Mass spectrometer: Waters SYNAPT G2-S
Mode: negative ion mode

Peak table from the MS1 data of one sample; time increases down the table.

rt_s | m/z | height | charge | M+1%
809 | 433.230 | 1.6e3 | - | -
809 | 344.151 | 1.3e3 | - | -
809 | 190.928 | 1.3e3 | - | -
809 | 154.896 | 1.2e3 | - | -
809 | 772.519 | 7.3e2 | - | -
809 | 102.933 | 6.0e2 | - | -
809 | 118.927 | 4.1e2 | - | -
809 | 793.352 | 4.0e2 | - | -
813 | 224.001 | 2.2e3 | - | -
813 | 194.905 | 1.7e3 | - | -
813 | 152.895 | 1.6e3 | - | -
813 | 191.019 | 8.2e2 | - | -
813 | 129.976 | 5.8e2 | - | -
813 | 348.999 | 4.8e2 | - | -
813 | 333.006 | 4.6e2 | - | -
813 | 235.908 | 3.5e2 | - | -
817 | 232.975 | 4.5e3 | - | -
817 | 200.986 | 4.1e3 | 1 | 8
817 | 214.965 | 1.7e3 | - | -
817 | 254.957 | 1.4e3 | - | -
817 | 411.974 | 1.2e3 | - | -
817 | 117.929 | 1.2e3 | - | -
817 | 230.996 | 1.2e3 | - | -
817 | 378.007 | 9.9e2 | - | -
817 | 153.019 | 9.7e2 | - | -
817 | 360.146 | 7.6e2 | - | -
817 | 199.006 | 7.0e2 | - | -
817 | 336.853 | 5.6e2 | - | -
817 | 114.934 | 4.7e2 | - | -
817 | 182.908 | 3.6e2 | - | -
817 | 163.888 | 3.6e2 | - | -
817 | 296.966 | 3.2e2 | - | -
821 | 280.972 | 2.9e3 | - | -
821 | 184.876 | 2.6e3 | - | -
821 | 164.927 | 2.0e3 | - | -
821 | 215.001 | 1.6e3 | - | -
821 | 168.989 | 1.6e3 | - | -
821 | 176.900 | 1.3e3 | - | -
821 | 277.001 | 1.2e3 | - | -
821 | 156.894 | 1.1e3 | - | -
821 | 320.033 | 1.0e3 | - | -
821 | 187.007 | 8.6e2 | - | -
821 | 212.985 | 8.1e2 | - | -
821 | 277.950 | 7.8e2 | - | -
821 | 207.993 | 7.7e2 | - | -
821 | 321.041 | 6.8e2 | - | -
821 | 228.007 | 3.9e2 | - | -
821 | 296.615 | 3.8e2 | - | -
825 | 422.978 | 2.3e3 | - | -
825 | 160.018 | 8.9e2 | - | -
825 | 173.997 | 6.3e2 | - | -
825 | 149.995 | 5.9e2 | - | -
825 | 232.873 | 4.2e2 | - | -
830 | 200.996 | 9.5e2 | - | -
830 | 307.854 | 6.5e2 | - | -
830 | 237.887 | 5.4e2 | - | -
830 | 286.852 | 3.8e2 | - | -
830 | 155.951 | 3.1e2 | - | -
830 | 164.934 | 2.8e2 | - | -
833 | 158.893 | 3.4e2 | - | -
833 | 379.815 | 3.3e2 | - | -
833 | 206.972 | 2.6e2 | - | -
833 | 543.816 | 2.5e2 | - | -
833 | 446.841 | 2.3e2 | - | -
838 | 352.850 | 1.5e3 | - | -
838 | 240.905 | 8.9e2 | - | -
838 | 290.884 | 5.3e2 | - | -
838 | 375.839 | 4.1e2 | - | -
838 | 173.871 | 3.9e2 | - | -
838 | 398.859 | 3.7e2 | - | -
838 | 311.829 | 3.3e2 | - | -
838 | 217.859 | 2.6e2 | - | -
838 | 193.917 | 2.5e2 | - | -
838 | 433.868 | 2.4e2 | - | -
841 | 196.884 | 1.2e3 | - | -
841 | 358.807 | 8.0e2 | - | -
841 | 153.902 | 7.5e2 | - | -
841 | 392.777 | 5.8e2 | - | -
841 | 246.865 | 5.0e2 | - | -
841 | 406.798 | 4.1e2 | - | -
841 | 498.761 | 2.3e2 | - | -
841 | 292.862 | 2.1e2 | - | -
845 | 420.836 | 1.3e3 | 1 | 14
845 | 133.931 | 6.5e2 | - | -
845 | 388.798 | 3.6e2 | - | -
845 | 381.796 | 3.1e2 | - | -
845 | 414.758 | 3.1e2 | - | -
845 | 407.810 | 2.9e2 | - | -
845 | 313.829 | 2.6e2 | - | -
845 | 649.796 | 2.2e2 | - | -
845 | 550.794 | 2.0e2 | - | -
849 | 424.813 | 1.2e3 | - | -
849 | 387.787 | 6.1e2 | - | -
849 | 560.783 | 3.6e2 | - | -
849 | 272.878 | 2.8e2 | - | -
849 | 474.782 | 2.3e2 | - | -
849 | 432.750 | 2.3e2 | - | -
853 | 426.793 | 9.2e2 | - | -
853 | 163.941 | 6.4e2 | - | -
853 | 380.819 | 6.4e2 | - | -
